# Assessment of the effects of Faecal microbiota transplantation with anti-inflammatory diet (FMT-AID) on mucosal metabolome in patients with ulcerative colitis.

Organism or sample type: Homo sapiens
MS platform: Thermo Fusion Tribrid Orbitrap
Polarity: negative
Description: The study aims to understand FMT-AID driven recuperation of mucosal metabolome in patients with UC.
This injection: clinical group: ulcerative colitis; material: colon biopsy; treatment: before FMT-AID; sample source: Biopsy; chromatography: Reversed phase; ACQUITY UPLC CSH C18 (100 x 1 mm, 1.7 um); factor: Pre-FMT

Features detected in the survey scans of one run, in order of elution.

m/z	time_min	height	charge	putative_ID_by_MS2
116.9284	7.73	9.0e5	-
208.0615	7.73	6.1e5	-
183.0662	7.76	2.0e5	1
116.9283	7.79	9.5e5	-
173.0819	7.82	2.1e6	1	Suberic acid, C8H14O4 [M-H]-
195.0639	7.82	1.6e5	1
202.1085	7.85	2.2e5	1	C9H16NO4-
208.0615	7.88	8.6e5	1	C10H10NO4-
91.0035	7.91	5.4e6	-
89.0243	7.91	1.3e6	-	C3H5O3-
112.9855	7.91	1.1e6	-
116.9284	7.94	1.0e6	-
130.9441	8.03	7.2e5	-
171.0662	8.03	6.0e5	1	C8H11O4-
116.9284	8.12	9.9e5	-
343.1400	8.18	5.1e6	1	C16H23O8-
333.1113	8.18	4.3e5	1
173.0819	8.18	2.8e5	1	C8H13O4-
329.1033	8.18	2.2e5	1	C18H17O6-
297.1345	8.21	6.3e5	1	C15H21O6-
211.0547	8.24	3.2e5	1	C9H11N2O2S-
491.1927	8.27	2.4e5	1	C25H31O10-
193.0221	8.30	1.7e5	1
193.0507	8.33	3.1e7	1
91.0035	8.33	5.4e6	-
261.0383	8.33	2.3e6	1
409.0908	8.33	6.9e5	1	C20H18NaO8-
121.0294	8.33	3.9e5	1
323.0088	8.33	3.6e5	1
149.0607	8.33	2.6e5	1
329.0258	8.33	2.5e5	1
589.3038	8.33	2.0e5	1
121.0658	8.33	1.9e5	1	C8H9O-
389.1245	8.33	1.8e5	1	C20H21O8-
278.0284	8.33	1.6e5	1
477.0783	8.33	1.4e5	1
292.9762	8.33	1.4e5	-
289.0388	8.33	1.3e5	1	C11H13O7S-
591.3196	8.36	2.5e5	1	C33H43N4O6-
193.0458	8.36	1.9e5	-
187.0977	8.41	2.9e6	1	Azelaic acid, C9H16O4 [M-H]-
209.0796	8.41	2.2e5	-
593.3353	8.41	1.4e5	1
359.1251	8.47	4.0e5	1	C18H19N2O6-
145.0869	8.47	2.7e5	1
130.9440	8.50	9.4e5	-
317.1508	8.53	1.9e5	1
137.0243	8.53	1.3e5	-	C7H5O3-
91.0035	8.56	5.2e6	-
232.0594	8.56	1.6e5	2
360.2393	8.59	2.2e5	1	C18H34NO6-
112.9855	8.65	1.2e6	-
115.9206	8.65	8.7e5	-
100.9335	8.65	8.4e5	-
319.1665	8.65	2.1e5	1	C17H23N2O4-
116.9283	8.71	1.0e6	-
174.9560	8.71	9.8e5	-
115.9205	8.71	8.9e5	-
159.1026	8.71	1.4e5	-	C8H15O3-
180.9731	8.71	1.3e5	-
454.2214	8.74	1.7e5	-	C19H37NO9P-
91.0035	8.80	5.3e6	-
100.9334	8.83	8.8e5	-
201.1132	8.83	8.5e5	1	Sebacic acid, C10H18O4 [M-H]-
112.9855	8.86	1.4e6	-
89.0243	8.89	9.1e5	-
112.9854	8.92	1.3e6	-
242.9436	8.92	2.7e5	-
421.1870	8.92	1.3e5	-
228.1606	8.95	2.2e5	-
385.1869	8.95	1.7e5	-	C19H29O8-
329.1906	8.95	1.4e5	-
310.9311	8.95	1.3e5	1
115.9205	8.98	9.9e5	-
100.9334	8.98	9.4e5	-
159.1026	9.01	1.5e5	-
248.9606	9.04	1.5e5	1
130.9440	9.07	1.1e6	-
251.0926	9.09	1.7e5	-
112.9855	9.15	1.3e6	1
130.9440	9.15	1.1e6	-
215.1289	9.15	2.3e5	-
221.0820	9.15	2.1e5	1
91.0035	9.18	4.8e6	-
429.2132	9.18	2.0e5	1	C21H33O9-
242.1763	9.24	4.0e6	1	C13H24NO3-
310.1638	9.24	2.6e5	-
116.9284	9.27	1.0e6	-
349.2022	9.27	7.7e5	1	C20H29O5-
313.1196	9.27	7.2e5	1	C17H17N2O4-
345.2284	9.27	3.5e5	-	C18H33O6-
251.1290	9.27	3.0e5	1	C14H19O4-
249.1134	9.27	1.7e5	1
193.0870	9.30	8.2e5	1
390.2499	9.30	6.9e5	1
369.2284	9.30	3.5e5	1	C20H33O6-
253.1447	9.33	4.7e5	1	C14H21O4-
383.2440	9.33	3.2e5	1	C21H35O6-
251.0926	9.33	2.5e5	1
207.1027	9.33	2.1e5	1
351.2179	9.37	3.8e6	1	C20H31O5-
660.1679	9.37	1.2e6	1
329.2335	9.37	4.4e5	1
419.2053	9.37	2.6e5	1
387.1945	9.37	2.4e5	-
646.1888	9.37	2.2e5	1
269.1396	9.37	2.1e5	1
309.1709	9.39	7.8e5	1	C17H25O5-
187.0070	9.39	3.2e5	1	C7H7O4S-
333.2073	9.39	2.1e5	1
173.1183	9.39	1.9e5	-	C9H17O3-
229.1446	9.39	1.8e5	1
130.9440	9.42	1.7e6	-
116.9283	9.42	1.2e6	-
353.2334	9.42	5.9e5	1	C20H33O5-
429.2130	9.42	2.5e5	1	C21H33O9-
513.2455	9.42	1.6e5	-
420.2505	9.48	2.9e7	1	C22H34N3O5-
374.2450	9.48	4.2e6	1	C21H32N3O3-
367.2128	9.48	1.5e6	1	C20H31O6-
297.1197	9.51	2.2e5	-
420.2674	9.51	1.8e5	1
207.1391	9.51	1.5e5	-
410.2219	9.54	6.0e5	1
459.2024	9.54	3.6e5	1
437.2405	9.57	4.0e5	1
668.4286	9.57	1.6e5	1
91.0035	9.60	3.5e6	-
309.1709	9.60	2.0e6	1	C17H25O5-
130.9440	9.60	1.6e6	-
506.1963	9.60	5.8e5	1
239.1290	9.60	2.9e5	1	C13H19O4-
361.1634	9.60	2.4e5	1
131.9442	9.60	1.9e5	1
236.1055	9.60	1.5e5	1
293.1761	9.63	5.0e6	1
320.2232	9.63	2.5e5	-	C19H30NO3-
462.2991	9.63	1.4e5	1	C23H46NO6P [M-H]-
100.9334	9.66	1.1e6	-
333.2073	9.66	9.6e5	1
243.1603	9.66	5.8e5	1
112.9854	9.69	1.2e6	-
187.1339	9.69	5.6e5	1	C10H19O3-
467.2650	9.69	2.6e5	-	C25H39O8-
379.2491	9.69	2.3e5	1
215.1289	9.69	2.2e5	-	C11H19O4-
593.3350	9.69	1.4e5	1
395.2440	9.72	6.1e6	1	C22H35O6-
459.2025	9.72	7.3e5	1
431.2207	9.72	6.3e5	1
441.2494	9.72	5.3e5	1	C23H37O8-
393.2285	9.72	5.0e5	1	C22H33O6-
345.2283	9.72	3.5e5	1	C18H33O6-
263.1654	9.72	2.3e5	-
458.2396	9.72	2.2e5	-
270.2076	9.72	1.6e5	-
449.1737	9.72	1.3e5	1
194.0822	9.75	2.6e5	-
351.2178	9.78	4.0e5	1	C20H31O5-
507.2717	9.78	2.2e5	1
435.2502	9.81	1.7e7	1	C23H35N2O6-
471.2268	9.81	7.6e5	1	C23H36ClN2O6-
291.1603	9.81	2.9e5	-	C17H23O4-
503.2376	9.81	2.5e5	1	C24H36N2NaO8-
249.1498	9.81	1.9e5	-
498.2458	9.81	1.3e5	-
390.2400	9.87	3.2e6	1	C21H32N3O4-
568.3620	9.87	1.1e6	1
433.2346	9.87	6.8e5	1
522.1915	9.87	1.6e5	-
91.0035	9.90	4.1e6	-
267.1141	9.90	5.8e5	1	C16H15N2O2-
327.2331	9.93	1.2e6	1	C22H31O2-
335.2229	9.93	4.0e5	1
450.2991	9.93	1.8e5	1	C22H45NO6P-
548.2971	9.93	1.7e5	1
315.2542	9.93	1.6e5	1
480.3096	9.96	5.2e6	1
303.2331	9.96	4.7e6	1
266.1036	9.96	1.6e6	1
475.1976	9.96	1.4e5	-
130.9441	9.99	1.3e6	-
311.2229	9.99	1.8e5	1
439.3542	10.05	1.6e7	1
429.3256	10.05	2.8e6	1
456.3443	10.05	2.2e6	1
525.3001	10.05	1.8e6	1
511.2844	10.05	2.2e5	1
233.1548	10.08	7.1e5	1
437.2911	10.08	2.6e5	1	C25H41O6-
313.2385	10.08	2.2e5	1
277.1811	10.08	1.7e5	1
279.1967	10.11	3.6e5	1
391.2854	10.17	3.2e5	1
335.2229	10.17	2.8e5	1
279.2331	10.17	1.4e5	1
91.0035	10.20	4.1e6	-
343.2491	10.20	3.7e5	1	C19H35O5-
221.1548	10.20	2.4e5	-
115.9206	10.22	1.0e6	-
